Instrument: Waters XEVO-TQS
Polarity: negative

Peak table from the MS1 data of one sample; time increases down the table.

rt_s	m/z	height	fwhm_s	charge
563	146.745	1.2e7	8	-
563	159.425	1.2e7	8	-
563	146.937	1.2e7	12	-
563	137.268	1.2e7	8	-
563	146.873	1.2e7	8	-
563	191.059	1.1e7	8	-
563	190.931	1.1e7	8	-
563	146.681	1.1e7	12	-
563	162.050	1.1e7	8	-
563	161.986	1.1e7	8	-
563	161.922	1.0e7	12	-
563	161.666	1.0e7	8	-
563	158.208	1.0e7	8	-
563	146.809	9.9e6	8	-
563	147.258	9.3e6	10	-
563	147.130	8.5e6	10	-
563	224.933	8.5e6	8	-
563	161.474	8.4e6	12	-
563	134.258	7.6e6	8	-
563	159.361	7.6e6	14	-
563	146.489	7.2e6	8	-
563	132.273	6.9e6	10	-
563	324.566	5.6e6	14	-
563	224.997	5.2e6	12	-
565	232.681	3.1e7	8	-
565	232.809	3.1e7	8	-
565	232.553	3.1e7	8	-
565	234.666	3.1e7	8	-
565	234.795	3.0e7	8	-
565	232.874	3.0e7	8	-
565	232.617	2.9e7	8	-
565	234.602	2.9e7	8	-
565	233.002	2.9e7	8	-
565	232.938	2.7e7	8	-
565	233.130	2.7e7	8	-
565	232.489	2.6e7	8	-
565	233.066	2.6e7	8	-
565	234.859	2.6e7	8	-
565	234.731	2.5e7	8	-
565	232.361	2.4e7	8	-
565	135.282	2.4e7	8	-
565	234.538	2.3e7	8	-
565	136.371	2.3e7	12	-
565	232.425	2.3e7	8	-
565	234.410	2.2e7	8	-
565	234.987	2.2e7	8	-
565	234.923	2.2e7	8	-
565	234.474	2.2e7	8	-
565	233.194	2.0e7	8	-
565	235.051	2.0e7	8	-
565	235.115	1.9e7	10	-
565	136.435	1.9e7	12	-
565	230.504	1.8e7	10	-
565	230.888	1.8e7	8	-
565	234.346	1.8e7	8	-
565	232.297	1.8e7	8	-
565	230.824	1.7e7	8	-
565	230.568	1.7e7	8	-
565	230.632	1.7e7	8	-
565	235.179	1.6e7	10	-
565	230.760	1.6e7	8	-
565	159.681	1.5e7	8	-
565	135.346	1.5e7	8	-
565	233.258	1.5e7	6	-
565	231.081	1.5e7	8	-
565	230.440	1.5e7	10	-
565	231.017	1.4e7	8	-
565	230.696	1.4e7	8	-
565	231.145	1.3e7	8	-
565	161.858	1.2e7	8	-
565	160.129	1.2e7	8	-
565	161.730	1.2e7	8	-
565	234.282	1.2e7	8	-
565	162.114	1.2e7	8	-
565	230.953	1.2e7	8	-
565	161.794	1.1e7	8	-
565	161.602	1.0e7	8	-
565	231.209	1.0e7	6	-
565	161.538	9.7e6	10	-
565	230.376	9.7e6	8	-
565	161.410	9.6e6	6	-
565	235.243	9.5e6	8	-
565	160.257	8.9e6	12	-
565	237.036	8.6e6	10	-
565	230.312	8.4e6	8	-
565	236.780	8.3e6	10	-
565	236.523	8.1e6	8	-
565	232.233	7.9e6	8	-
565	236.908	7.8e6	10	-
565	236.972	7.8e6	8	-
565	236.395	7.3e6	10	-
565	236.587	7.3e6	10	-
565	236.651	7.0e6	10	-
565	137.332	6.5e6	8	-
565	236.459	6.1e6	8	-
565	224.613	5.5e6	10	-
565	237.164	4.8e6	10	-
565	255.541	4.5e6	8	-
565	255.413	4.3e6	18	-
567	61.699	1.4e7	12	-
567	61.891	1.3e7	14	-
567	62.275	9.8e6	10	-
567	237.100	6.2e6	8	-
567	235.307	5.7e6	8	-
569	61.827	1.5e7	12	-
569	61.955	1.2e7	12	-
569	62.083	1.1e7	12	-
569	61.571	1.1e7	12	-
569	62.211	1.0e7	12	-
569	62.019	1.0e7	14	-
569	61.507	7.7e6	12	-
569	61.379	5.4e6	6	-
569	60.610	5.2e6	10	-
569	240.942	5.1e6	18	-
569	240.750	5.1e6	12	-
569	240.686	5.0e6	12	-
569	240.814	5.0e6	10	-
569	240.878	4.0e6	16	-
569	238.637	2.9e6	8	-
569	239.085	2.3e6	18	-
571	61.763	1.5e7	12	-
571	62.147	1.3e7	12	-
571	61.635	1.2e7	12	-
571	61.122	6.9e6	10	-
571	60.866	6.2e6	8	-
571	60.738	6.0e6	8	-
571	60.674	5.8e6	8	-
571	61.443	5.7e6	14	-
571	241.070	5.7e6	14	-
571	61.315	5.4e6	14	-
571	60.994	5.3e6	10	-
571	238.573	4.3e6	6	-
571	238.188	3.6e6	10	-
571	95.321	3.5e6	6	-
571	241.134	3.4e6	22	-
571	239.021	3.4e6	6	-
571	237.932	2.8e6	8	-
571	173.065	2.6e6	16	-
571	237.740	2.5e6	10	-
571	240.429	2.5e6	10	-
571	242.735	2.2e6	12	-
573	60.930	6.9e6	10	-
573	172.937	2.7e6	27	-
573	240.365	2.4e6	12	-
575	238.508	3.1e6	10	-
575	219.042	2.3e6	16	-
575	297.354	2.1e6	14	-
577	283.075	1.7e6	12	-
579	146.553	2.1e6	8	-
579	283.267	2.0e6	14	-
581	313.938	1.2e6	18	-
583	255.477	1.2e6	10	-
585	310.672	2.0e6	10	-
587	61.763	8.1e6	16	-
587	62.211	7.1e6	14	-
587	61.186	6.8e6	14	-
587	61.507	4.7e6	16	-
587	78.734	2.6e6	8	-
589	195.157	1.1e7	12	-
589	195.221	9.3e6	14	-
589	61.251	6.6e6	14	-
589	191.379	3.4e6	16	-
589	79.119	2.5e6	10	-
589	338.973	1.7e6	10	-
591	62.083	8.0e6	14	-
591	60.994	7.4e6	14	-
591	60.546	4.7e6	14	-
591	60.482	4.1e6	14	-
591	191.443	2.7e6	18	-
591	254.837	1.5e6	22	-
593	60.674	8.7e6	14	-
593	61.955	8.2e6	14	-
593	60.610	7.1e6	14	-
593	61.699	7.0e6	16	-
593	61.571	6.4e6	16	-
593	95.321	3.7e6	14	-
593	116.647	3.1e6	14	-
595	272.638	3.3e6	12	-
